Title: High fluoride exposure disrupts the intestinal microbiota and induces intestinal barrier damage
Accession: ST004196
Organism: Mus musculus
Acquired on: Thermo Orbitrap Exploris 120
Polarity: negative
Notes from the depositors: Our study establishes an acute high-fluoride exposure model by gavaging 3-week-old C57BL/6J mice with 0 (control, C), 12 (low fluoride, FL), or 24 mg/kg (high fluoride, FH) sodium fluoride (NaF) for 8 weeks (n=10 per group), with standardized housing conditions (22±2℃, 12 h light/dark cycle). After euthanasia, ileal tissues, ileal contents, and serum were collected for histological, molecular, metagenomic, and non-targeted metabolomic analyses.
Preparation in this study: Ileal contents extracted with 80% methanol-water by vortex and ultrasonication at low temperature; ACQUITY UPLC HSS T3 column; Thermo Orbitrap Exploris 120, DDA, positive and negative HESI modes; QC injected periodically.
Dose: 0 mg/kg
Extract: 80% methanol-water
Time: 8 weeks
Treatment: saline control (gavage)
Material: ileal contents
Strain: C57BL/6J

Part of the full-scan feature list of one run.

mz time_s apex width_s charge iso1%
137.0354 41 7.2e5 1 - -
218.0664 41 6.9e5 4 - -
144.0300 41 6.7e5 2 - -
430.0844 41 6.4e5 1 - -
261.0724 41 6.3e5 3 - -
244.1298 41 6.2e5 2 - -
284.0537 41 6.0e5 1 - -
836.2261 41 5.7e5 1 2 92
172.0611 41 5.7e5 1 - -
220.0823 41 5.7e5 2 - -
312.9206 41 5.5e5 2 - -
332.1094 41 5.0e5 1 - -
376.1353 41 4.9e5 1 - -
770.7081 41 4.8e5 1 - -
242.0780 41 4.8e5 3 - -
337.0778 41 4.6e5 1 - -
205.0353 41 4.3e5 2 - -
283.0511 41 4.2e5 2 - -
284.1247 41 4.0e5 2 - -
531.1577 41 4.0e5 1 - -
183.0062 41 3.8e5 3 - -
217.0826 42 3.1e6 2 1 11
321.0823 42 2.8e6 2 - -
326.0643 42 2.8e6 2 - -
281.0873 42 2.8e6 2 - -
290.0877 42 2.7e6 2 1 10
239.0436 42 2.5e6 1 - -
301.0421 42 2.4e6 1 - -
251.0773 42 2.2e6 4 - -
187.1085 42 1.9e6 2 - -
187.0721 42 1.9e6 2 - -
314.0735 42 1.7e6 1 - -
281.0539 42 1.3e6 2 - -
279.0037 42 1.1e6 1 - -
231.9409 42 1.1e6 3 - -
328.0613 42 1.1e6 1 - -
245.1139 42 1.0e6 2 - -
115.0034 42 1.0e6 1 - -
357.0585 42 8.4e5 2 - -
241.0405 42 7.4e5 1 - -
116.0714 42 7.3e5 3 - -
204.0873 42 7.3e5 2 - -
163.0609 42 6.7e5 1 - -
290.0987 42 6.4e5 3 - -
345.0681 42 6.3e5 1 - -
411.0897 42 6.1e5 1 - -
323.0978 42 6.0e5 2 - -
390.1148 42 5.8e5 1 - -
368.0758 42 5.7e5 2 - -
266.0625 42 5.5e5 2 - -
902.2490 42 5.5e5 2 2 70
837.7285 42 5.3e5 1 - -
286.0151 42 5.0e5 2 - -
230.0160 42 4.9e5 1 - -
245.1249 42 4.9e5 1 - -
168.0178 42 4.8e5 1 - -
638.1634 42 4.6e5 2 - -
204.9943 42 4.6e5 2 - -
216.0987 42 4.6e5 3 - -
272.0884 42 4.5e5 3 - -
330.1299 42 4.3e5 1 - -
705.1885 42 4.1e5 4 - -
295.1031 42 4.1e5 1 - -
329.0646 42 4.1e5 2 - -
184.0724 42 3.9e5 1 - -
234.0616 42 3.9e5 2 - -
171.0407 42 3.9e5 2 - -
111.0198 42 2.9e6 8 - -
206.0489 42 2.3e6 2 - -
266.0888 42 2.2e6 2 - -
224.9792 42 1.3e6 2 - -
116.0351 42 1.2e6 5 - -
190.0717 42 7.0e5 2 - -
188.0560 42 4.3e5 4 - -
231.0619 42 4.1e5 1 - -
182.0222 42 4.0e5 3 - -
151.0258 42 8.0e5 3 - -
287.0541 42 6.4e5 6 - -
306.0572 42 4.7e5 2 - -
108.9017 43 9.5e5 8 - -
138.9207 43 8.3e5 6 - -
94.9249 43 2.9e6 3 - -
253.9989 43 1.1e6 2 - -
237.9248 43 4.7e5 8 - -
221.9508 44 2.0e6 5 - -
238.0248 44 1.1e6 2 - -
419.0851 44 7.2e5 2 - -
140.9178 44 5.7e5 7 - -
255.9959 44 4.8e5 2 - -
148.0435 44 4.6e5 6 - -
180.0663 44 1.3e6 3 - -
96.9219 44 4.4e5 7 - -
295.9835 44 4.3e5 2 - -
257.9273 44 8.6e5 5 - -
279.9092 44 4.6e5 4 - -
290.0625 45 1.0e6 4 - -
404.1035 45 4.1e5 8 - -
246.9774 45 1.1e6 7 - -
102.9566 45 6.0e5 11 - -
119.9467 45 5.9e5 4 - -
